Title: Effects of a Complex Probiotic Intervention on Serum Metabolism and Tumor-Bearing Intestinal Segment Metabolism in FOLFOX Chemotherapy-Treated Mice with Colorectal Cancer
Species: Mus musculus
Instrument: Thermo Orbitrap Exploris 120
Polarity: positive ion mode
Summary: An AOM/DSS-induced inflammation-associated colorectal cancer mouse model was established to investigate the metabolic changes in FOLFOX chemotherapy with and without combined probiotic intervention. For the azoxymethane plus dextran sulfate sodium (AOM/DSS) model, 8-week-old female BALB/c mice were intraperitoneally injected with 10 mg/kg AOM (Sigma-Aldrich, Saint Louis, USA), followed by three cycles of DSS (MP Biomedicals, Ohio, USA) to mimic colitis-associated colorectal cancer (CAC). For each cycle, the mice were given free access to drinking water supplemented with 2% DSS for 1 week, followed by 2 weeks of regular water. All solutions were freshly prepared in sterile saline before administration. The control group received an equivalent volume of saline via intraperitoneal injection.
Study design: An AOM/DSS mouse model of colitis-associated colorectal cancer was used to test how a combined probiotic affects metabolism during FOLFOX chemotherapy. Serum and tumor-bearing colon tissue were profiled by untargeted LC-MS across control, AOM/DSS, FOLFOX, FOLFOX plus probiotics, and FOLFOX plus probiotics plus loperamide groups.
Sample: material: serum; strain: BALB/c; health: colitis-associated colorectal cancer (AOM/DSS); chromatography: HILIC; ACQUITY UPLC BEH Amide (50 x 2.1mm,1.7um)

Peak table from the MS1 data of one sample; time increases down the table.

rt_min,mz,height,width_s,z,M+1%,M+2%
1.74,1083.825,5.6e5,4,-,-,-
1.74,100.039,5.0e5,37,-,-,-
1.74,242.113,4.9e5,4,-,-,-
1.74,566.419,4.7e5,4,-,-,-
1.74,175.890,4.5e5,4,-,-,-
1.74,99.092,2.8e5,7,-,-,-
1.75,714.562,1.9e6,5,-,-,-
1.75,687.542,1.9e6,7,1,35,-
1.75,781.550,1.2e6,5,-,-,-
1.75,712.546,9.9e5,7,-,-,-
1.75,636.495,9.9e5,6,-,-,-
1.75,175.896,9.5e5,7,-,-,-
1.75,713.556,8.1e5,6,-,-,-
1.75,721.541,8.1e5,5,2,89,-
1.75,155.174,7.8e5,5,-,-,-
1.75,843.662,4.8e5,4,-,-,-
1.75,478.293,4.7e5,5,-,-,-
1.75,432.279,4.4e5,9,-,-,-
1.75,176.146,4.3e5,6,-,-,-
1.75,218.092,4.0e5,11,-,-,-
1.75,174.128,3.1e5,8,-,-,-
1.76,76.730,2.3e6,7,-,-,-
1.76,174.102,1.5e6,5,-,-,-
1.76,622.478,1.1e6,6,1,46,-
1.76,182.048,1.0e6,3,-,-,-
1.76,131.081,5.0e5,11,-,-,-
1.76,383.789,3.6e5,5,-,-,-
1.77,727.515,1.7e6,7,1,39,-
1.77,1135.667,9.8e5,4,-,-,-
1.77,573.375,7.5e5,7,1,42,-
1.77,76.841,4.5e5,5,-,-,-
1.77,144.982,3.9e5,3,-,-,-
1.77,132.102,2.8e5,9,-,-,-
1.77,100.076,2.3e5,4,-,-,-
1.78,506.361,2.3e6,6,1,43,-
1.78,711.542,2.3e6,7,-,-,-
1.78,371.264,1.1e6,7,-,-,-
1.78,634.481,1.1e6,7,-,-,-
1.78,165.051,1.0e6,9,-,-,-
1.78,526.329,7.8e5,3,-,-,-
1.78,570.458,4.3e5,3,-,-,-
1.78,99.055,3.7e5,6,-,-,-
1.78,122.071,3.0e5,4,-,-,-
1.78,128.071,3.0e5,4,-,-,-
1.80,590.322,2.7e6,6,-,-,-
1.80,344.279,2.4e6,5,1,19,-
1.80,75.061,1.7e6,6,-,-,-
1.80,181.028,1.5e6,11,-,-,-
1.80,536.371,1.4e6,5,1,28,-
1.80,108.055,1.1e6,11,-,-,-
1.80,300.199,8.9e5,5,-,-,-
1.80,590.381,8.6e5,5,-,-,-
1.80,697.524,8.3e5,5,-,-,-
1.80,1151.795,7.4e5,3,-,-,-
1.80,1062.756,7.1e5,3,-,-,-
1.80,75.172,6.6e5,6,-,-,-
1.80,713.499,6.2e5,3,-,-,-
1.80,122.081,4.7e5,7,-,-,-
1.80,274.274,4.0e5,8,-,-,-
1.80,172.087,3.0e5,5,-,-,-
1.80,136.086,2.9e5,3,-,-,-
1.81,1090.688,3.2e6,3,-,-,-
1.81,494.360,2.2e6,5,1,34,-
1.81,549.375,2.2e6,5,-,-,-
1.81,673.527,2.2e6,6,-,-,-
1.81,247.108,1.8e6,3,-,-,-
1.81,1131.826,1.6e6,3,1,46,-
1.81,1129.810,1.0e6,3,-,-,-
1.81,118.634,8.3e5,3,-,-,-
1.81,116.415,8.1e5,4,-,-,-
1.81,128.082,7.6e5,13,-,-,-
1.81,630.446,7.3e5,4,-,-,-
1.81,342.264,6.8e5,4,-,-,-
1.81,632.463,6.7e5,5,-,-,-
1.81,131.094,5.2e5,5,-,-,-
1.81,174.149,5.0e5,4,-,-,-
1.81,116.527,4.8e5,3,-,-,-
1.81,118.746,3.9e5,3,-,-,-
1.81,142.026,3.0e5,4,-,-,-
1.82,560.312,3.2e6,5,1,34,-
1.82,1003.708,1.6e6,3,1,54,-
1.82,525.414,1.4e6,3,-,-,-
1.82,661.527,1.4e6,6,1,46,-
1.82,70.065,1.2e6,16,-,-,-
1.82,827.662,1.0e6,7,1,59,-
1.82,525.321,1.0e6,4,-,-,-
1.82,454.291,8.6e5,5,-,-,-
1.82,219.076,6.6e5,7,-,-,-
1.82,116.191,5.5e5,3,-,-,-
1.82,200.996,5.2e5,7,-,-,-
1.82,118.410,3.7e5,3,-,-,-
1.83,829.678,2.6e6,8,1,58,-
1.83,115.967,1.7e6,3,-,-,-
1.83,1054.690,1.1e6,3,-,-,-
1.83,1001.692,1.0e6,3,-,-,-
1.83,1103.795,8.9e5,4,1,73,-
1.83,532.338,8.7e5,4,-,-,-
1.83,113.071,8.4e5,13,-,-,-
1.83,987.676,5.9e5,5,-,-,-
1.83,618.388,4.0e5,3,-,-,-
1.83,528.309,3.0e5,3,-,-,-
1.84,999.679,1.9e6,3,1,50,-
1.84,604.431,1.2e6,5,1,47,-
1.84,1101.778,1.1e6,5,-,-,-
1.84,1052.671,8.1e5,5,2,77,-
1.84,115.743,7.7e5,3,-,-,-
1.84,602.415,7.1e5,3,-,-,-
1.84,1032.704,6.4e5,4,-,-,-
1.84,149.023,6.2e5,7,-,-,-
1.84,1056.701,5.8e5,4,-,-,-
1.84,199.999,5.4e5,8,-,-,-
1.84,115.855,4.8e5,3,-,-,-
1.84,130.159,4.7e5,7,-,-,-
1.84,97.076,3.9e5,14,-,-,-
1.84,130.588,3.5e5,4,-,-,-
1.85,1029.686,3.1e6,4,1,60,-
1.85,975.679,1.8e6,3,1,43,-
1.85,1061.658,1.7e6,5,-,-,-
1.85,600.400,1.5e6,4,1,28,-
1.85,199.001,1.4e6,9,-,-,-
1.85,596.372,1.2e6,4,-,-,-
1.85,158.012,1.2e6,14,-,-,-
1.85,985.660,1.0e6,3,-,-,-
1.85,98.975,8.9e5,9,-,-,-
1.85,618.308,8.4e5,4,-,-,-
1.85,598.388,8.4e5,5,-,-,-
1.85,786.980,6.6e5,3,-,-,-
1.85,578.393,6.6e5,4,-,-,-
1.85,592.434,6.4e5,5,-,-,-
1.85,113.076,6.2e5,3,-,-,-
1.85,548.311,5.8e5,3,-,-,-
1.85,817.679,5.8e5,5,-,-,-
1.85,85.076,5.4e5,7,-,-,-
1.85,804.665,5.4e5,5,-,-,-
1.85,157.974,3.8e5,5,-,-,-
1.86,566.417,2.9e6,5,1,31,-
1.86,1037.655,2.9e6,4,1,78,-
1.86,140.002,2.5e6,11,-,-,-
1.86,112.964,2.4e6,3,-,-,-
1.86,455.187,1.9e6,3,-,-,-
1.86,594.485,1.7e6,4,-,-,-
1.86,184.077,1.4e6,6,-,-,-
1.86,1099.765,1.3e6,5,1,52,-
1.86,228.098,1.2e6,3,-,-,-
1.86,1039.159,1.0e6,3,-,-,-
1.86,1028.675,7.7e5,3,-,-,-
1.86,503.331,6.9e5,5,-,-,-
1.86,127.031,6.3e5,3,-,-,-
1.87,1021.626,3.2e6,3,1,60,27
1.87,110.186,3.1e6,3,-,-,-
1.87,1013.654,3.0e6,3,1,71,-
1.87,508.340,2.6e6,5,1,29,-
1.87,997.625,2.3e6,3,1,46,-
1.87,574.385,1.7e6,3,-,-,-
1.87,110.298,1.4e6,3,-,-,-
1.87,747.600,1.2e6,4,-,-,-
1.87,1051.667,1.1e6,4,-,-,-
1.87,1027.165,1.0e6,3,2,174,-
1.87,1045.630,1.0e6,4,-,-,-
1.87,1049.661,9.8e5,5,1,99,-
1.87,124.086,8.9e5,4,-,-,-
1.87,983.645,8.3e5,3,-,-,-
1.87,452.313,7.8e5,3,-,-,-
1.87,539.313,7.8e5,5,-,-,-
1.87,1029.626,6.9e5,3,-,-,-
1.87,1063.164,6.0e5,4,-,-,-
1.88,1057.720,3.3e6,3,1,61,-
1.88,745.587,2.2e6,4,1,40,-
1.88,118.186,2.1e6,3,-,-,-
1.88,933.630,1.6e6,3,-,-,-
1.88,118.298,1.2e6,2,-,-,-
1.88,1046.635,1.1e6,3,-,-,-
1.88,576.399,1.1e6,3,-,-,-
1.88,142.086,5.3e5,3,-,-,-
1.88,226.159,5.0e5,8,-,-,-
1.88,120.964,4.9e5,3,-,-,-
1.88,1076.676,3.6e5,5,-,-,-
1.89,566.455,3.2e6,4,1,40,-
1.89,480.308,3.1e6,4,1,29,-
1.89,592.471,3.0e6,4,1,35,-
1.89,1025.654,2.6e6,3,1,43,-
1.89,1105.721,2.1e6,3,1,80,-
1.89,560.370,1.6e6,4,-,-,-
1.89,479.332,1.3e6,4,-,-,-
1.89,1117.717,1.2e6,3,-,-,-
1.89,771.427,1.2e6,3,-,-,-
1.89,120.853,1.0e6,3,-,-,-
1.89,462.298,9.7e5,3,-,-,-
1.89,1097.747,9.1e5,5,-,-,-
1.91,751.462,1.9e6,4,-,-,-
1.91,961.660,1.9e6,5,-,-,-
1.91,1003.670,1.3e6,3,-,-,-
1.92,118.746,3.0e6,3,-,-,-
1.92,705.553,2.4e6,3,1,47,-
1.92,564.440,2.2e6,4,1,48,-
1.92,116.638,1.4e6,3,-,-,-
1.92,118.857,9.2e5,3,-,-,-
1.92,133.553,8.2e5,3,-,-,-
1.92,1077.688,5.5e5,8,-,-,-
1.93,1053.687,2.7e6,3,-,-,-
1.93,909.547,2.5e6,3,-,-,-
1.93,131.094,2.0e6,4,-,-,-
1.93,582.425,1.6e6,3,-,-,-
1.93,468.310,1.1e6,3,-,-,-
1.93,118.410,8.6e5,3,-,-,-
1.93,131.091,6.4e5,7,-,-,-
1.94,100.622,2.5e6,3,-,-,-
1.94,625.517,2.5e6,3,-,-,-
1.94,104.107,1.5e6,6,-,-,-
1.94,504.347,1.5e6,3,-,-,-
1.94,98.619,1.2e6,3,-,-,-
1.94,130.587,9.4e5,3,-,-,-
1.94,130.590,8.5e5,3,-,-,-
1.95,116.079,2.9e6,3,-,-,-
1.95,502.328,2.0e6,6,-,-,-
1.96,115.631,2.4e6,3,-,-,-
1.96,113.412,2.1e6,4,-,-,-
1.97,521.384,3.0e6,3,-,-,-
1.97,113.076,2.5e6,3,-,-,-
1.97,130.086,1.9e6,4,-,-,-
1.97,104.107,1.7e6,5,-,-,-
1.97,124.083,1.0e6,5,-,-,-
1.98,124.086,2.9e6,4,-,-,-
1.98,127.031,2.2e6,3,-,-,-
1.98,124.336,1.1e6,3,-,-,-
1.98,71.073,5.0e5,3,-,-,-
1.99,497.404,3.0e6,3,-,-,-
1.99,497.418,2.0e6,3,-,-,-
1.99,124.210,1.3e6,3,-,-,-
1.99,1015.160,1.3e6,3,-,-,-
1.99,97.844,1.1e6,3,-,-,-
2.00,866.577,2.7e6,2,-,-,-
2.00,1002.656,2.6e6,3,-,-,-
2.00,1029.627,1.6e6,3,-,-,-
2.00,515.314,1.4e6,4,-,-,-
2.01,554.391,2.2e6,3,-,-,-
2.01,594.308,1.8e6,3,-,-,-
2.01,516.306,1.6e6,3,-,-,-
2.01,857.515,1.5e6,2,-,-,-
2.01,507.325,1.0e6,3,-,-,-
2.01,885.545,6.8e5,4,-,-,-
2.03,995.607,1.8e6,2,1,50,-
2.03,532.281,1.1e6,3,-,-,-
2.03,987.639,1.1e6,3,-,-,-
2.03,181.028,9.5e5,3,-,-,-
2.03,886.550,6.5e5,2,-,-,-
2.03,719.569,4.6e5,3,-,-,-
2.04,703.575,3.1e6,5,-,-,-
2.04,949.623,3.0e6,3,1,52,-
2.04,138.055,2.5e6,3,-,-,-
2.04,582.320,2.2e6,3,1,43,-
2.04,492.309,2.0e6,3,-,-,-
2.04,812.543,1.7e6,5,1,59,25
2.04,813.683,1.7e6,5,1,60,-
2.04,416.337,1.2e6,3,-,-,-
2.04,574.316,1.2e6,3,-,-,-
2.04,86.096,9.0e5,9,-,-,-
2.04,377.146,7.7e5,3,-,-,-
2.04,460.282,6.9e5,2,-,-,-
2.04,788.544,5.8e5,4,-,-,-
2.04,784.583,5.8e5,7,1,59,-
2.04,808.513,3.9e5,3,-,-,-
2.04,524.275,2.9e5,3,-,-,-
2.04,550.385,2.8e5,3,-,-,-
2.04,128.071,2.5e5,35,-,-,-
2.04,629.543,2.5e5,3,-,-,-
2.04,684.203,2.3e5,12,-,-,-
2.05,492.249,2.3e6,3,1,25,-
2.05,786.601,2.3e6,9,1,47,24
2.05,490.291,1.7e6,3,1,25,-
2.05,506.264,1.4e6,3,-,-,-
2.05,562.325,1.3e6,3,1,30,12
2.05,436.282,1.1e6,3,-,-,-
2.05,170.117,8.8e5,3,-,-,-
2.05,414.322,7.8e5,3,-,-,-
2.05,562.349,7.5e5,3,-,-,-
2.05,313.273,7.1e5,3,-,-,-
2.05,810.600,6.7e5,9,-,-,-
2.05,171.149,6.4e5,35,-,-,-
2.05,86.060,5.5e5,7,-,-,-
2.05,731.606,5.0e5,4,-,-,-
2.05,925.518,4.4e5,5,-,-,-
2.05,226.159,4.0e5,61,-,-,-
2.05,522.258,3.2e5,3,-,-,-
2.05,790.556,3.0e5,3,-,-,-
2.05,570.458,2.7e5,11,-,-,-
2.05,548.371,2.6e5,4,-,-,-
2.05,129.102,2.6e5,14,-,-,-
2.05,99.055,2.6e5,23,-,-,-
2.05,807.573,2.5e5,5,-,-,-
2.05,810.529,2.4e5,3,-,-,-
2.05,72.081,2.4e5,33,-,-,-
2.05,130.159,2.3e5,30,-,-,-
2.05,759.638,2.0e5,3,-,-,-
2.05,567.325,1.9e5,4,-,-,-
2.06,584.371,2.9e6,3,1,34,-
2.06,466.329,1.6e6,3,1,25,-
2.06,85.076,1.4e6,17,-,-,-
2.06,782.570,1.0e6,9,1,50,-
2.06,538.386,9.2e5,5,1,31,-
2.06,533.324,8.1e5,3,-,-,-
2.06,452.277,7.4e5,3,-,-,-
2.06,100.039,7.2e5,9,-,-,-
2.06,498.257,5.6e5,3,-,-,-
2.06,490.327,5.6e5,3,-,-,-
2.06,514.230,5.5e5,3,-,-,-
2.06,88.076,5.1e5,29,-,-,-
2.06,279.159,4.8e5,75,-,-,-
2.06,909.544,4.8e5,5,-,-,-
2.06,737.580,4.7e5,3,-,-,-
2.06,580.302,4.7e5,3,-,-,-
2.06,219.076,4.4e5,9,-,-,-
2.06,211.039,3.8e5,7,-,-,-
2.06,149.023,3.7e5,76,-,-,-
2.06,326.196,3.6e5,4,-,-,-
2.06,188.128,3.5e5,3,-,-,-
2.06,169.061,3.1e5,32,-,-,-
2.06,840.573,3.0e5,3,-,-,-
2.06,159.076,2.8e5,9,-,-,-
2.06,388.254,2.2e5,12,-,-,-
2.06,188.023,2.1e5,5,-,-,-
2.06,911.556,1.2e5,3,-,-,-
2.07,288.217,1.6e6,3,-,-,-
2.07,412.306,6.9e5,3,-,-,-
2.07,588.366,5.1e5,3,1,38,-
2.07,315.134,3.4e5,4,-,-,-
2.07,122.071,3.4e5,22,-,-,-
2.07,479.230,3.0e5,4,-,-,-
2.07,162.066,2.7e5,12,-,-,-
2.07,163.050,2.7e5,33,-,-,-
2.07,140.118,2.4e5,33,-,-,-
2.07,927.531,2.0e5,3,-,-,-
2.07,619.272,1.7e5,5,-,-,-
2.07,438.299,1.4e5,3,-,-,-
2.07,88.022,1.2e5,33,-,-,-
2.08,452.313,8.9e5,3,1,29,-
2.08,171.092,7.0e5,17,-,-,-
2.08,462.335,5.1e5,3,-,-,-
2.08,606.318,4.1e5,3,-,-,-
2.08,358.259,3.5e5,5,-,-,-
2.08,381.253,3.5e5,5,-,-,-
2.08,622.291,3.5e5,3,-,-,-
2.08,566.322,3.5e5,5,-,-,-
2.08,920.587,3.4e5,3,-,-,-
2.08,143.082,2.0e5,31,-,-,-
2.08,188.082,1.9e5,33,-,-,-
2.08,658.287,1.8e5,3,-,-,-
2.08,170.012,1.6e5,5,-,-,-
2.08,184.003,1.6e5,11,-,-,-
2.08,186.066,1.5e5,21,-,-,-
2.09,240.102,2.7e6,5,1,15,-
2.09,440.314,2.5e6,3,1,22,-
2.09,169.076,2.2e6,18,-,-,-
2.09,386.290,1.6e6,3,1,22,-
2.09,125.071,8.0e5,30,-,-,-
2.09,248.131,6.9e5,7,1,13,-
2.09,274.274,4.5e5,33,-,-,-
2.09,537.338,4.0e5,4,-,-,-
2.09,84.044,3.0e5,31,-,-,-
2.09,196.080,2.6e5,3,-,-,-
2.09,324.061,2.4e5,3,-,-,-
2.09,177.066,2.2e5,28,-,-,-
2.09,554.419,2.1e5,3,-,-,-
2.09,145.076,1.6e5,28,-,-,-
2.09,230.121,1.5e5,5,-,-,-
2.09,352.151,1.4e5,4,-,-,-
2.09,115.050,1.2e5,17,-,-,-
2.09,107.967,1.0e5,29,-,-,-
2.09,338.342,9.8e4,46,-,-,-
2.10,297.144,1.9e6,3,-,-,-
2.10,128.082,1.5e6,23,1,7,-
2.10,118.032,1.4e6,17,-,-,-
2.10,388.306,1.0e6,3,1,22,-
2.10,552.403,6.9e5,3,1,32,-
2.10,114.066,6.1e5,34,-,-,-
2.10,583.255,5.1e5,7,1,38,-
2.10,97.076,3.7e5,33,-,-,-
2.10,342.337,3.0e5,5,-,-,-
2.10,172.087,2.3e5,27,-,-,-
2.10,189.113,2.2e5,4,-,-,-
2.10,694.422,1.6e5,10,2,74,-
2.10,342.202,1.4e5,3,-,-,-
2.10,149.071,1.4e5,31,-,-,-
2.10,832.643,9.3e4,3,-,-,-
2.11,582.317,1.3e6,3,-,-,-
2.11,332.218,1.3e6,4,1,17,-
2.11,384.274,1.1e6,3,1,21,-
2.11,534.319,1.1e6,3,1,28,-
2.11,598.290,8.8e5,3,1,27,-
2.11,436.160,5.6e5,2,-,-,-
2.11,286.201,3.6e5,5,-,-,-
2.11,354.200,3.3e5,3,-,-,-
2.11,370.174,3.2e5,3,-,-,-
2.11,498.320,2.4e5,3,-,-,-
2.11,716.436,1.7e5,9,2,72,-
2.11,212.092,1.6e5,6,-,-,-
2.11,139.123,1.1e5,31,-,-,-
2.11,147.055,1.0e5,21,-,-,-
2.11,120.028,7.7e4,10,-,-,-
2.13,279.134,2.8e6,3,1,14,-
